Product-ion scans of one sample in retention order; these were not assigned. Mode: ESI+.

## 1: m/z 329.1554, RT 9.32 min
90.9743 11
101.0774 10
148.0864 8
158.9596 12
161.0070 13
162.9135 12
183.0607 8
207.1230 9
215.0664 8
255.1247 11
259.1112 9
272.2698 9
327.2520 15
329.1541 100

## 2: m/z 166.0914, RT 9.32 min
81.0402 2
82.0262 3
83.0541 4
84.0456 3
99.0546 2
107.0591 10
120.0799 2
124.0863 100
125.0800 13
148.0853 14
149.0807 4
150.0881 3

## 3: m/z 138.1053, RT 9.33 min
80.9457 9
116.9532 5
121.0750 5
122.0859 8
138.1022 100

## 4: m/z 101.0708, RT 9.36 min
83.0849 12
101.0704 100

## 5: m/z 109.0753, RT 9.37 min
97.0103 5
109.0751 100

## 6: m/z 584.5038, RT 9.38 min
99.0764 19
146.9974 15
184.8887 17
195.9707 19
200.1163 15
263.9639 15
303.9636 16
321.9166 14
331.9440 18
337.1083 18
393.1417 17
582.3729 72
582.8842 19
584.4957 100

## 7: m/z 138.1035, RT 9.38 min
95.0619 11
96.0811 5
116.9464 8
119.0552 9
121.0748 5
122.0725 13
136.1507 5
138.1008 100

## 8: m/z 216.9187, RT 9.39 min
80.9469 100
90.9761 19
117.0689 20
134.0543 25
175.0854 18
175.1144 15
175.9241 23

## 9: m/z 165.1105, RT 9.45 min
81.0424 7
83.0582 14
124.0867 100
125.0708 8
148.0849 17
149.0829 5
162.9922 7

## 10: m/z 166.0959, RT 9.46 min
83.0600 2
84.0457 6
106.0644 2
107.0586 4
107.1040 1
123.0928 2
124.0874 59
124.9241 2
125.0687 4
125.0847 6
126.0902 1
148.0852 8
150.0922 1
166.0981 100

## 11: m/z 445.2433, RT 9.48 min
101.0687 6
107.0786 6
148.0896 10
173.0814 6
277.0341 6
340.1070 6
399.2270 10
400.2123 9
416.1437 6
443.2214 23
443.2974 9
443.3354 66
443.4095 7
445.2410 100

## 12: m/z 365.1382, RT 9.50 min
90.9784 42
158.9636 15
208.0785 9
224.1084 10
226.9499 33
233.0278 9
237.1833 11
295.8926 9
296.9117 8
325.1837 12
348.3092 9
363.1482 8
363.1730 14
365.1410 100

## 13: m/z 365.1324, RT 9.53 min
90.9761 75
149.0980 28
155.0719 39
158.9649 55
159.9626 28
163.0798 36
207.1195 29
226.9552 62
231.0583 32
233.7466 40
266.1000 29
347.1667 30
363.1805 100
363.2473 46

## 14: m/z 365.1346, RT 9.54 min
82.9479 4
90.9749 19
91.9802 3
147.0124 5
158.9637 12
159.0883 3
178.0918 3
226.8801 4
226.9487 11
265.0008 3
279.1361 4
324.3224 3
363.1451 4
365.1371 100

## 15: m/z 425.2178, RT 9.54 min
90.9748 100
148.0077 50
158.9655 31
184.9904 37
205.0104 35
218.9229 31
223.0991 47
233.0225 29
295.1315 32
355.2100 28
407.3366 33
423.1989 75
423.2427 61
423.4764 46

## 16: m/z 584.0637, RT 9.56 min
99.0814 19
148.0074 35
158.9622 29
195.9722 29
211.0476 18
263.9591 29
285.9357 21
327.3332 19
337.1628 18
445.0699 19
552.3618 23
582.2740 24
582.3707 100
584.0684 94

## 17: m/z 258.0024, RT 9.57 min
87.9681 13
90.9772 100
104.0083 7
111.0617 9
132.9760 9
177.1138 7
186.1000 8
190.0255 11
191.0163 17
208.9237 8
215.1270 9
216.1216 7
221.1204 11
241.1009 10

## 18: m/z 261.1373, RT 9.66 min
87.0363 6
90.9773 11
91.9800 9
126.0190 8
148.0122 11
162.0930 9
194.1113 7
207.9277 13
213.0116 5
219.1676 9
244.1303 7
245.8875 8
259.1480 6
261.1339 100

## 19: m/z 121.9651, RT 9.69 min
121.9489 9
121.9673 56
122.0550 10
122.0717 18
122.0972 100

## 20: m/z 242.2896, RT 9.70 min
90.9761 15
100.1186 7
106.9526 8
117.0577 5
139.0865 5
144.9999 5
170.0831 6
173.9897 9
184.8916 6
186.0589 7
195.9569 10
213.9839 6
216.1192 6
242.2863 100

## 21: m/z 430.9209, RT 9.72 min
90.9769 30
91.9816 6
158.9622 32
161.1369 6
165.1130 6
226.9527 100
227.9467 6
258.0124 6
258.8868 6
366.1417 7
428.3075 21
429.2821 42
429.3236 24
429.3708 8

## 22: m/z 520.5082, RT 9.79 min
80.9511 13
87.0503 8
90.9785 9
147.9971 11
226.9513 20
235.9658 7
252.2663 10
264.2702 100
265.2659 13
266.2809 10
375.2004 10
518.3317 9
518.9937 7
520.5042 50

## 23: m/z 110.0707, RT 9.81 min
93.0360 20
94.0470 14
97.0095 19
110.0690 100

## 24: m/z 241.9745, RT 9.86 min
85.1005 62
90.9575 52
90.9737 64
105.9783 52
107.9698 86
113.1321 55
152.9640 76
185.8868 62
188.1442 90
193.0460 76
195.9621 64
196.0679 100
200.0762 83
214.1259 76

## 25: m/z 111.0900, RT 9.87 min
94.0643 7
97.0114 7
111.0915 100

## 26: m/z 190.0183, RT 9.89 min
80.9499 11
87.9749 48
103.9879 18
104.0074 100
104.9983 16
117.0592 8
122.0263 11
137.1094 9
146.0929 10
147.0157 35
149.9851 14
152.0116 10
173.0145 12
190.0211 10

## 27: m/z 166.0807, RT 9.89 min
81.0400 4
83.0587 2
107.0233 2
107.0588 4
116.1089 3
124.0865 100
125.0733 6
149.0783 3

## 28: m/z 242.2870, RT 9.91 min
90.9739 10
106.9475 5
125.9782 4
184.9892 7
195.9741 10
203.1129 4
213.9944 6
242.2831 100

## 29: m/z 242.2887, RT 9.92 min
82.9435 33
85.1024 100
87.9790 58
90.9766 82
107.9653 40
142.0744 47
152.9651 35
173.0163 47
173.0957 52
175.0315 42
184.8927 42
185.1023 48
213.9862 50
216.1273 47

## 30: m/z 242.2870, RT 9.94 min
85.0956 5
127.0831 7
180.9858 10
181.1153 6
226.1093 6
242.2860 100

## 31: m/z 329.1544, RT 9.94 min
139.0378 5
158.9653 16
162.9983 5
165.1101 11
167.1066 7
183.0192 7
191.0280 8
196.1722 7
207.1273 12
264.8664 6
277.1513 5
326.3794 7
327.3732 7
329.1579 100

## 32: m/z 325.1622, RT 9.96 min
90.9759 100
93.0659 6
123.0122 8
158.9636 20
168.9975 7
176.9416 7
181.0907 8
183.1307 8
232.9173 8
258.0079 8
261.9446 6
323.1408 16
323.1932 7
325.1615 11

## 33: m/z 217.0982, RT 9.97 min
80.9478 100
87.9658 14
87.9761 16
90.9765 13
119.0551 8
144.0051 12
148.9863 14
158.0799 8
159.0946 10
176.1054 9
186.1018 9

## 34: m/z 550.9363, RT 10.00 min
87.0452 100
124.0880 50
133.0831 48
177.1103 48
180.0483 47
191.0159 48
191.9032 55
194.1553 47
226.9477 59
234.0337 53
267.0544 50
298.3447 50
344.9805 60
549.4003 50

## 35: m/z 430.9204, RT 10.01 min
90.9749 51
158.9418 10
158.9640 38
181.0396 7
187.0100 10
226.9177 8
226.9516 100
233.0258 9
286.9923 7
294.9387 9
428.3243 14
429.2271 18
429.2829 27
429.3137 22

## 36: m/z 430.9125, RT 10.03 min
87.9756 6
90.9763 35
126.0255 10
158.9654 22
195.9708 6
226.9549 100
247.1297 6
261.0670 8
263.0864 5
277.2496 7
362.9414 7
428.2201 6
428.3076 15
429.2844 60

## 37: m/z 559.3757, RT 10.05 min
87.0426 17
90.9762 18
190.0223 11
203.1269 14
226.9516 23
255.1111 16
274.9812 11
351.1460 10
515.3224 25
556.3979 13
557.3016 21
557.4293 11
557.5004 49
559.3806 100

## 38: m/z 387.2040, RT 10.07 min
169.0219 9
185.0598 6
191.0176 21
223.0747 6
232.0388 8
237.1037 6
251.0026 9
341.1912 9
342.2080 7
385.1883 9
385.2230 8
385.2578 47
385.2943 25
387.1996 100

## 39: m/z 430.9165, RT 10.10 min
90.9754 40
158.9659 35
180.1224 11
226.9517 100
299.2045 9
303.0707 12
346.9606 9
362.9938 13
365.1892 9
428.3078 38
429.1594 11
429.2165 12
429.2846 66
429.3203 32

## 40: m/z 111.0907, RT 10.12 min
83.0582 8
93.0419 5
111.0923 100

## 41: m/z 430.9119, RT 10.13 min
90.9771 52
158.9686 17
182.9660 8
184.8881 8
185.8854 8
217.9467 6
225.9690 7
226.9540 100
295.1711 8
329.1207 6
428.3134 13
428.6887 10
429.2397 12
429.2796 61

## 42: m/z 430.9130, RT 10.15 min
90.9757 36
91.9799 7
158.9638 24
172.1006 8
226.9513 100
227.0120 8
277.9812 8
297.1444 9
302.0296 7
385.9913 8
428.1946 8
428.2958 31
429.2832 69
429.3230 21

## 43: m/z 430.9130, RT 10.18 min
90.9774 26
92.9776 5
158.9643 22
184.8879 5
226.8894 5
226.9522 100
234.0238 5
236.9901 5
281.9015 4
294.9321 6
305.1467 6
311.1503 7
428.3033 11
429.2870 26

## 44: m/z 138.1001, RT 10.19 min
98.0583 11
102.9599 12
110.0695 5
111.0936 9
122.0855 14
138.1031 100

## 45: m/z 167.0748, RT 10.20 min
84.0449 3
85.0366 2
108.0797 2
123.0929 2
124.0870 100
125.0836 10

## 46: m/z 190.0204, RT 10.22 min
87.9722 16
104.0079 100
105.0080 27
122.0204 9
125.0868 10
145.0724 8
147.0108 13
148.0081 8
148.0682 6
148.1136 5
150.0677 6
150.1110 5
163.0973 8
173.0270 5

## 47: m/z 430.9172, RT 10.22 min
90.9758 24
158.9661 44
175.0011 6
187.0833 6
226.9517 100
268.1066 8
286.9916 6
297.1421 7
362.9230 11
428.3067 13
428.3698 7
429.1380 7
429.2420 7
429.2835 21

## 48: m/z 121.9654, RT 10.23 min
94.1034 10
121.9667 100

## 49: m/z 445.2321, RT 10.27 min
80.9499 12
89.0519 11
107.0848 14
107.9664 12
195.9688 40
214.0212 11
226.9525 16
232.9985 12
263.9599 15
331.9408 28
399.2389 25
400.9432 11
443.2307 12
443.3387 100

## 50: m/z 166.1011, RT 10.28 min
84.0436 4
124.0872 92
125.0796 9
148.0884 6
166.0994 100

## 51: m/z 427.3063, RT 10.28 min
89.0599 15
90.9751 39
166.8342 14
192.9113 17
226.9535 100
265.1480 14
300.3244 14
358.9625 31
365.1873 20
371.1764 13
377.2830 13
380.3155 15
381.1961 16
425.1784 13

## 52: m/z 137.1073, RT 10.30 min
96.0749 5
119.0591 12
121.0721 11
123.0782 7
137.1059 100

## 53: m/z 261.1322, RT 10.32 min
90.9659 9
90.9804 7
126.0271 6
136.0875 10
148.0872 9
172.1073 7
184.1103 4
189.0869 6
201.1376 6
205.1242 7
219.9971 6
221.1493 6
261.1320 100

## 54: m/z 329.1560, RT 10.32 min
80.9470 7
90.9764 14
105.0066 18
148.0096 11
165.1148 8
183.0645 7
207.1233 15
240.2669 7
274.1908 8
283.1581 12
286.1326 7
290.0655 12
320.1056 10
329.1592 100

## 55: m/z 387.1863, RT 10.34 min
80.9503 22
148.0132 34
149.0325 23
169.0082 21
169.0283 34
191.0181 31
241.1015 21
341.1948 34
342.1971 26
349.1257 26
367.0061 23
385.1832 28
385.2570 100
385.2907 70

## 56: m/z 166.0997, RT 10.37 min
83.0579 3
84.0434 4
84.0819 3
107.0619 2
124.0873 79
125.0784 7
126.0677 2
132.0656 2
148.0874 3
149.0543 2
151.0114 2
166.0990 100

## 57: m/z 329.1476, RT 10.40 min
90.9750 100
123.0347 49
130.0850 35
135.0048 36
137.0570 47
149.0652 53
187.0045 44
191.0151 60
207.2533 31
240.0869 33
260.9949 31
283.1519 62
287.0394 40
327.2127 47

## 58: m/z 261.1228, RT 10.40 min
122.9769 45
126.0265 100
147.0865 69
148.0150 69
160.0881 75
164.0852 49
179.1307 53
190.0900 67
192.0193 49
192.1203 35
192.9456 57
202.0918 51
206.1128 59
229.1047 43

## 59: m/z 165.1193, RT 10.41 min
79.0531 5
82.0576 4
83.0599 5
95.0847 3
107.0601 3
118.9751 4
123.0917 3
124.0873 100
125.0844 16
126.0758 4
147.0675 3
148.0900 10
149.0888 3
162.1644 7

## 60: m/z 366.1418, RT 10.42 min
83.0086 58
99.0477 54
125.0289 68
125.0954 44
141.1017 56
147.0078 53
147.0783 54
158.9606 42
162.9902 46
177.0507 47
233.0118 66
237.1466 51
307.1066 44
366.1397 100

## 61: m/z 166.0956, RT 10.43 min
77.0420 2
83.0586 3
84.0436 3
107.0110 2
121.0719 2
124.0606 4
124.0866 76
125.0825 4
126.0884 2
132.0698 2
139.0966 2
149.0909 2
150.0908 2
166.0979 100

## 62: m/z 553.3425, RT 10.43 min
148.0111 8
181.0833 9
195.1022 7
204.0757 8
295.1511 8
416.2782 7
487.3263 7
546.5610 11
550.3297 10
550.3752 10
550.6300 100
551.0569 9
551.2928 11
551.6354 78

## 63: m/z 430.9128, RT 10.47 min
90.9743 15
158.9647 30
161.0892 4
226.9530 100
227.9556 6
235.9622 7
294.9463 5
295.8983 6
351.0119 5
365.1434 5
385.1170 4
429.1812 7
429.2296 15
429.2862 44

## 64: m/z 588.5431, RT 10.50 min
120.9900 17
157.9813 17
209.0740 17
226.9507 31
263.9597 41
331.9446 19
350.9296 19
368.9563 20
445.0199 18
494.8965 42
553.3527 17
570.4385 17
585.4340 30
588.5447 100

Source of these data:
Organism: Homo sapiens
Instrument: impact
Preparation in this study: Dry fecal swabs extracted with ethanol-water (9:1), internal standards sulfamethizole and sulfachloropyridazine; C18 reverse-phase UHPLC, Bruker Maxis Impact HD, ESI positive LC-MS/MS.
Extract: ethanol-water (9:1)
Method: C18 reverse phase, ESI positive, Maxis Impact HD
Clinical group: healthy
Time: day 18
Material: feces
Title: Malawi Legume Study
Keywords: Stool, metabolomics
